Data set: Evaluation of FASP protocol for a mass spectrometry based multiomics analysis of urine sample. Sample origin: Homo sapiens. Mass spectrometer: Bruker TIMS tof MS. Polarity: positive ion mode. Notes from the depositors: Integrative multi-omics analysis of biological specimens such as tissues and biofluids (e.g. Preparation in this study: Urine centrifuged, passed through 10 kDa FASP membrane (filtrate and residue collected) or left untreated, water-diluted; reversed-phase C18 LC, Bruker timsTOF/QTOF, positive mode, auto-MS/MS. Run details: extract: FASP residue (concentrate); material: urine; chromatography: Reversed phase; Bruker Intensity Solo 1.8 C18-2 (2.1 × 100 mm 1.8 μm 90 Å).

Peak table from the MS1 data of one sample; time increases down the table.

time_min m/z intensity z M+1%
6.26 329.2058 7.0e4 1 18
6.27 281.1120 5.6e4 1 17
6.27 197.1278 1.3e4 - -
6.29 201.1589 1.3e4 1 14
6.30 192.1045 2.2e4 1 11
6.33 381.1860 3.3e4 1 19
6.34 318.1898 9.7e4 1 19
6.36 320.1592 1.3e4 1 18
6.36 326.0858 1.2e4 1 18
6.38 295.1277 2.5e4 1 16
6.39 181.0601 1.4e4 1 13
6.40 311.0685 2.5e4 1 22
6.40 78.0336 2.3e4 1 6
6.40 333.1144 1.5e4 - -
6.41 340.1742 1.9e4 1 26
6.42 197.1278 1.3e4 1 12
6.44 266.1376 9.6e4 1 20
6.46 327.1999 5.5e4 1 20
6.46 344.2265 2.9e4 1 27
6.46 349.1819 2.9e4 1 15
6.47 60.0806 6.2e4 1 3
6.47 247.1432 3.5e4 1 18
6.47 188.0699 3.4e4 1 14
6.47 300.1795 2.1e4 1 21
6.48 591.8983 2.1e4 1 3
6.48 739.6202 1.8e4 2 48
6.48 592.0988 1.5e4 - -
6.48 739.3698 1.2e4 2 112
6.49 629.7187 2.3e4 2 69
6.50 565.1977 3.0e4 2 48
6.50 545.1354 2.0e4 1 30
6.50 295.1135 1.2e4 1 15
6.51 330.1899 9.5e4 1 21
6.51 427.1562 1.4e4 1 21
6.52 190.0492 2.4e4 1 10
6.52 276.1797 1.9e4 1 14
6.52 441.1487 1.4e4 1 27
6.52 144.0439 1.2e4 1 12
6.53 89.0383 1.6e4 1 9
6.53 340.1015 1.6e4 1 22
